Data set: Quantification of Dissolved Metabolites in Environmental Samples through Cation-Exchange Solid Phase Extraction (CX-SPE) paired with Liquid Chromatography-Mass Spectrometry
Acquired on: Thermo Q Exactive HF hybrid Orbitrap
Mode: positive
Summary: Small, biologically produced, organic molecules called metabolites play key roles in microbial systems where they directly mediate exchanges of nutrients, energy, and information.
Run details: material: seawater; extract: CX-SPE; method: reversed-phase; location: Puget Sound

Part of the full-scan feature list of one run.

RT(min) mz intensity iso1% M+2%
7.70 246.059 2.1e5 - -
7.70 348.610 2.0e5 - -
7.70 513.121 1.9e5 - -
7.70 439.122 1.8e5 - -
7.70 261.563 1.7e5 - -
7.70 362.119 1.6e5 - -
7.70 271.097 1.6e5 - -
7.70 456.148 1.5e5 - -
7.70 491.110 1.2e5 - -
7.70 369.621 1.2e5 - -
7.70 384.040 1.2e5 - -
7.70 397.086 1.0e5 - -
7.70 200.038 9.6e4 - -
7.70 200.547 8.7e4 - -
7.70 450.141 8.3e4 - -
7.70 369.604 8.1e4 - -
7.70 618.167 7.8e4 - -
7.70 293.169 7.6e4 - -
7.71 189.065 4.5e5 - -
7.71 298.042 4.2e5 15 -
7.71 182.027 3.4e5 - -
7.71 466.659 3.2e5 61 -
7.71 283.074 3.1e5 - -
7.71 545.698 2.7e5 50 -
7.71 222.727 2.6e5 - -
7.71 341.601 2.5e5 45 -
7.71 345.086 2.2e5 - -
7.71 487.152 2.0e5 - -
7.71 102.092 2.0e5 - -
7.71 147.035 1.8e5 - -
7.71 255.011 1.6e5 - -
7.71 511.627 1.5e5 - -
7.71 170.027 1.5e5 - -
7.71 314.090 1.5e5 - -
7.71 237.075 1.5e5 - -
7.71 458.129 1.4e5 - -
7.71 449.657 1.3e5 - -
7.71 159.026 1.2e5 - -
7.71 554.099 1.2e5 - -
7.71 330.059 1.0e5 - -
7.71 506.111 9.8e4 - -
7.71 283.593 8.8e4 - -
7.71 245.588 8.7e4 - -
7.71 213.797 8.6e4 - -
7.71 252.973 8.1e4 - -
7.71 312.943 7.5e4 - -
7.71 444.199 7.4e4 - -
7.71 341.616 7.3e4 - -
7.71 362.114 4.7e5 52 -
7.71 267.099 4.4e5 36 -
7.71 380.631 3.3e5 59 -
7.71 214.906 3.1e5 - -
7.71 180.575 2.6e5 - -
7.71 450.083 2.0e5 - -
7.71 119.063 1.8e5 - -
7.71 355.613 1.6e5 - -
7.71 343.091 1.6e5 - -
7.71 168.547 1.5e5 - -
7.71 373.100 1.4e5 - -
7.71 202.043 1.3e5 - -
7.71 217.562 1.2e5 - -
7.71 354.089 1.2e5 - -
7.71 216.561 1.1e5 - -
7.71 286.614 1.0e5 - -
7.71 210.075 9.4e4 - -
7.71 392.636 9.1e4 - -
7.71 347.591 9.0e4 - -
7.72 197.048 3.3e5 19 -
7.72 213.278 3.3e5 - -
7.72 724.208 3.3e5 43 -
7.72 200.045 3.1e5 - -
7.72 254.575 3.1e5 - -
7.72 237.001 2.8e5 - -
7.72 195.050 2.7e5 35 -
7.72 255.102 2.6e5 - -
7.72 210.572 2.0e5 - -
7.72 364.118 2.0e5 - -
7.72 404.584 2.0e5 47 -
7.72 462.154 1.7e5 72 -
7.72 159.011 1.5e5 - -
7.72 372.101 1.4e5 - -
7.72 331.616 1.4e5 - -
7.72 253.086 1.4e5 - -
7.72 295.601 1.3e5 - -
7.72 159.560 1.3e5 - -
7.72 195.138 1.2e5 - -
7.72 367.106 1.2e5 67 -
7.72 323.047 1.1e5 - -
7.72 371.086 1.1e5 - -
7.72 142.000 1.0e5 - -
7.72 277.084 9.5e4 - -
7.72 526.145 9.5e4 - -
7.72 213.859 9.4e4 - -
7.72 215.980 7.6e4 - -
7.72 391.065 7.3e4 - -
7.72 186.019 6.9e4 - -
7.72 259.148 3.8e5 - -
7.72 716.175 3.2e5 25 -
7.72 317.091 2.9e5 - -
7.72 501.096 2.9e5 - -
